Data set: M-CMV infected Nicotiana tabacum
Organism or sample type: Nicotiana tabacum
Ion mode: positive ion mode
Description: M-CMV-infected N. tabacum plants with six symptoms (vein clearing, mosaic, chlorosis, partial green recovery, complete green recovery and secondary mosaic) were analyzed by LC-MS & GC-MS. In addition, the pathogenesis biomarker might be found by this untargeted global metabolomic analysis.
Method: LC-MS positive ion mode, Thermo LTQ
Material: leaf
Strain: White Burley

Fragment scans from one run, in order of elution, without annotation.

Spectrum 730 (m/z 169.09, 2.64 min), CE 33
150.26(10), 150.98(100).

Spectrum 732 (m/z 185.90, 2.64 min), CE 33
109.89(100), 110.95(7), 138.92(3), 156.90(5), 167.04(44), 168.10(10), 169.08(2).

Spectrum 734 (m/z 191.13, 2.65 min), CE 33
105.01(3), 114.95(3), 116.93(5), 119.03(9), 131.92(3), 144.07(2), 145.04(4), 145.90(2), 146.93(3), 155.00(9), 159.07(6), 160.40(5), 161.00(8), 162.03(4), 163.09(2), 172.30(31), 173.12(100), 174.07(22).

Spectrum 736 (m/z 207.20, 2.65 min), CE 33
88.03(6), 101.91(8), 132.89(8), 135.71(7), 149.07(12), 150.11(7), 151.22(16), 159.35(4), 161.36(14), 162.55(10), 164.00(13), 166.18(4), 169.05(5), 173.89(32), 174.93(14), 175.95(12), 177.91(13), 179.07(9), 188.06(61), 189.10(100), 190.06(11), 191.61(5).

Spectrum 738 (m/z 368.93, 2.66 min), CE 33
110.00(5), 185.07(100).

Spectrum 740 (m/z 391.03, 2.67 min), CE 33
206.02(4), 206.98(100).

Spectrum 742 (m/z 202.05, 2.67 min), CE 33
102.07(7), 132.06(2), 142.06(2), 143.07(4), 145.06(12), 146.04(2), 147.09(2), 155.21(4), 155.91(12), 158.88(12), 159.98(3), 160.91(2), 164.79(4), 167.12(5), 170.02(3), 171.23(2), 173.17(12), 173.96(4), 175.00(3), 183.01(14), 183.99(42), 185.09(100).

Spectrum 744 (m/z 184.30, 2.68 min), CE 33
108.97(15), 109.95(100), 138.94(2), 157.04(3), 166.22(6), 167.07(35).

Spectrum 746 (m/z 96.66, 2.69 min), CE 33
95.95(70), 96.99(100).

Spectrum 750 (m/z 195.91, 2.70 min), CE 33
163.11(17), 163.93(100), 177.01(5), 177.97(4), 178.99(3), 181.63(7).

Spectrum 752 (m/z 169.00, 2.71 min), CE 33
141.10(7), 149.98(35), 150.97(100), 152.02(4).

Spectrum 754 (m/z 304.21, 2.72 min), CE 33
170.99(3), 172.10(5), 199.09(18), 285.48(3), 286.10(4), 286.82(100).

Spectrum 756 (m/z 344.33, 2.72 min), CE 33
327.33(100).

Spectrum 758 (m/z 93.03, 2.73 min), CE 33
60.82(25), 74.21(1), 74.97(5), 80.83(1), 90.89(1), 92.85(100).

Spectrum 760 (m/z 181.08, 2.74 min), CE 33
132.10(6), 133.03(67), 133.96(100), 134.94(21), 149.06(12), 161.19(2), 162.21(10), 163.07(66), 164.19(7).

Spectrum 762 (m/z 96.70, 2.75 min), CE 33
95.91(59), 96.94(100).

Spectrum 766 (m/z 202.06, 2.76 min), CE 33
154.00(5), 155.02(29), 155.96(100), 184.15(5), 185.00(10).

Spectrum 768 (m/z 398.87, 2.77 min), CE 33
154.02(14), 199.97(100).

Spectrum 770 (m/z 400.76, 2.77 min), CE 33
153.90(12), 155.01(10), 200.02(100), 200.93(99), 202.05(2), 253.17(2), 270.35(2), 288.28(6), 302.21(4).

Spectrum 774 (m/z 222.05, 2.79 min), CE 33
87.90(7), 149.17(9), 151.16(18), 161.26(11), 162.96(21), 165.08(32), 175.11(13), 176.14(18), 177.07(21), 178.05(36), 179.06(9), 187.21(15), 189.23(14), 190.12(23), 193.23(21), 194.12(8), 195.20(10), 203.10(75), 204.11(100), 205.11(70), 206.96(9), 207.95(12).

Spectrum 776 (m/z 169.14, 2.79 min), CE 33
122.96(3), 136.80(4), 141.00(15), 150.05(41), 151.00(100), 152.00(63).

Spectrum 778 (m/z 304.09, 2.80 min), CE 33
198.95(19), 271.16(2), 285.30(4), 286.87(100).

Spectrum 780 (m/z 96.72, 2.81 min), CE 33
69.07(1), 96.90(100).

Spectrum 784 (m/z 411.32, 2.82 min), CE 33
203.10(6), 231.09(5), 249.23(4), 353.35(100), 354.34(15).

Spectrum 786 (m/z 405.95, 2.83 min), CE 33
133.06(5), 173.11(6), 175.13(83), 198.09(5), 209.14(29), 227.11(58), 244.09(91), 245.20(10), 259.22(100), 318.07(7), 319.18(10), 335.17(7), 345.55(5), 353.27(19), 361.69(14), 371.15(5), 373.67(10), 374.28(64), 375.14(14), 387.29(15), 388.23(26), 388.97(24).

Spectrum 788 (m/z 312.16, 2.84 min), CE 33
162.85(7), 294.89(100).

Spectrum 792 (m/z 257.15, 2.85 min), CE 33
84.03(3), 87.87(4), 102.07(3), 104.16(3), 128.97(100), 129.94(7), 169.02(4), 183.05(2), 197.30(7), 206.43(13), 207.26(3), 209.75(2), 210.97(5), 211.93(2), 222.11(5), 224.13(3), 225.04(10), 228.16(2), 238.27(23), 239.21(43), 240.22(7).

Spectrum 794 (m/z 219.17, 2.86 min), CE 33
202.10(100), 203.12(4).

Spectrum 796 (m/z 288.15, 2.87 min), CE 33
161.11(7), 180.16(7), 217.13(9), 235.11(16), 252.93(88), 270.79(100).

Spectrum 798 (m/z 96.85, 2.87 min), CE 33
95.86(63), 96.80(100).

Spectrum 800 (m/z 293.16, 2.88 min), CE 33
109.01(14), 136.03(34), 143.99(42), 149.06(10), 163.14(14), 185.04(34), 208.25(12), 215.30(12), 230.90(12), 238.78(19), 246.30(11), 247.19(19), 248.19(18), 249.12(73), 250.57(42), 256.80(16), 257.60(13), 259.86(29), 261.03(23), 264.27(17), 274.16(79), 275.07(100).

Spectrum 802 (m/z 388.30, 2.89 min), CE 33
371.33(100).

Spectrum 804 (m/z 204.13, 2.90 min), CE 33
185.00(5), 186.22(17), 187.01(100).

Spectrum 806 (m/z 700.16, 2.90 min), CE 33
205.04(9), 217.18(2), 234.96(100), 263.18(2), 271.28(4), 291.18(11), 311.20(3), 323.26(19), 325.19(2), 341.17(87), 358.63(11), 359.27(4), 519.43(4), 520.16(9), 521.00(5).

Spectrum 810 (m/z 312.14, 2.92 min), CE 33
144.87(2), 163.06(9), 293.29(3), 294.93(100).

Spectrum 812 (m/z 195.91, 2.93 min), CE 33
163.19(18), 163.90(100), 177.05(5), 178.00(5), 178.89(3), 181.67(6).

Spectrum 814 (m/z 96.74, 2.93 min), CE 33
95.90(81), 96.90(100).

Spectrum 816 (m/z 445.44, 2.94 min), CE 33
253.00(3), 283.30(3), 301.16(53), 302.30(7), 315.31(31), 316.34(4), 325.35(3), 343.26(71), 344.25(10), 365.44(4), 383.30(100), 384.27(20), 385.22(21), 386.26(5), 427.28(60), 428.34(12), 429.20(2).

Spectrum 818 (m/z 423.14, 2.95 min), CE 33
293.17(100), 405.29(18).

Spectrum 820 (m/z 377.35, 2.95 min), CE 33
243.13(100), 244.20(13), 359.20(17), 360.28(4).

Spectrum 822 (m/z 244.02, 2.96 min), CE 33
197.90(100), 226.94(10).

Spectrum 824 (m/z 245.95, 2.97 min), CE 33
198.05(2), 198.92(9), 199.95(100), 201.06(2), 228.96(11).

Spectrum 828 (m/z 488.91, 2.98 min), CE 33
198.03(21), 199.12(3), 199.97(18), 243.94(100), 245.13(18), 246.05(87).

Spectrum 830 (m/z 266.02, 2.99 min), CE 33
99.05(9), 121.98(8), 134.92(11), 166.98(8), 185.26(6), 187.15(6), 196.45(9), 203.90(8), 209.01(11), 211.52(6), 215.27(6), 220.18(6), 221.96(17), 229.22(8), 234.21(11), 235.33(19), 247.19(100), 248.22(54), 249.05(22), 250.25(10), 250.96(31), 256.73(15).

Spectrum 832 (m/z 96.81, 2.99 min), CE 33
68.04(1), 69.03(1), 96.81(100).

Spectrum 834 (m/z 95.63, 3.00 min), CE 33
94.95(90), 95.89(100).

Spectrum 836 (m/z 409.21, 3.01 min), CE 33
166.08(21), 184.99(74), 203.22(83), 229.11(24), 245.85(16), 247.26(100), 261.17(67), 278.06(15), 279.29(21), 289.24(46), 319.30(27), 322.10(34), 339.80(25), 353.38(17), 354.08(17), 364.25(22), 365.43(18), 366.40(23), 373.18(35), 390.63(21), 391.52(23), 392.40(35).

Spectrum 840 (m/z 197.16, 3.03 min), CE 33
150.02(5), 151.04(7), 163.96(5), 166.20(5), 177.98(81), 179.01(100), 180.03(4).

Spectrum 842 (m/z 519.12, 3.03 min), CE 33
204.12(29), 329.30(7), 357.21(100), 487.27(8).

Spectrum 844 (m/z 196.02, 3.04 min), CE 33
150.06(7), 164.05(9), 177.21(10), 177.95(100).

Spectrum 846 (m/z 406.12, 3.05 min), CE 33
151.16(4), 167.15(5), 173.23(3), 191.15(3), 209.16(100), 227.15(34), 374.22(4), 388.93(6).

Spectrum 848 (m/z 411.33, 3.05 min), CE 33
175.10(7), 185.13(5), 201.03(29), 202.99(90), 203.99(5), 231.17(13), 233.30(3), 249.24(69), 250.25(7), 291.08(5), 321.37(5), 327.41(42), 328.35(5), 351.26(7), 353.23(13), 354.07(2), 355.24(100), 356.20(18), 367.36(3), 378.16(3), 393.25(78), 394.33(16).

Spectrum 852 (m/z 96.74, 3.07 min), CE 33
94.86(1), 96.84(100).

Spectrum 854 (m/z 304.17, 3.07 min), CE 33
111.05(2), 199.00(17), 248.22(2), 274.23(3), 285.34(4), 286.21(16), 286.84(100).

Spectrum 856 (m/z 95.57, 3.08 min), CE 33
94.98(85), 95.91(100).

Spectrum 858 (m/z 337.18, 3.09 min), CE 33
174.96(27), 184.99(100), 185.94(5), 301.32(3), 305.16(16), 318.15(5), 319.23(9), 320.27(6).

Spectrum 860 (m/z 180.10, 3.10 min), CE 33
132.01(14), 133.01(69), 133.92(58), 135.05(12), 146.97(2), 148.09(5), 150.98(5), 152.18(4), 160.57(3), 161.32(10), 162.33(23), 163.05(100), 180.11(3).

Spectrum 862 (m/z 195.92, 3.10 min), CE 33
163.08(14), 163.93(100), 177.05(5), 177.97(4), 179.02(3), 181.61(5).

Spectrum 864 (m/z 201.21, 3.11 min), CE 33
71.84(3), 153.98(5), 169.02(2), 183.24(8), 184.20(100), 185.20(4).

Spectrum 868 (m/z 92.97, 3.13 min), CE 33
53.66(2), 60.89(46), 75.02(3), 91.14(3), 92.91(100).
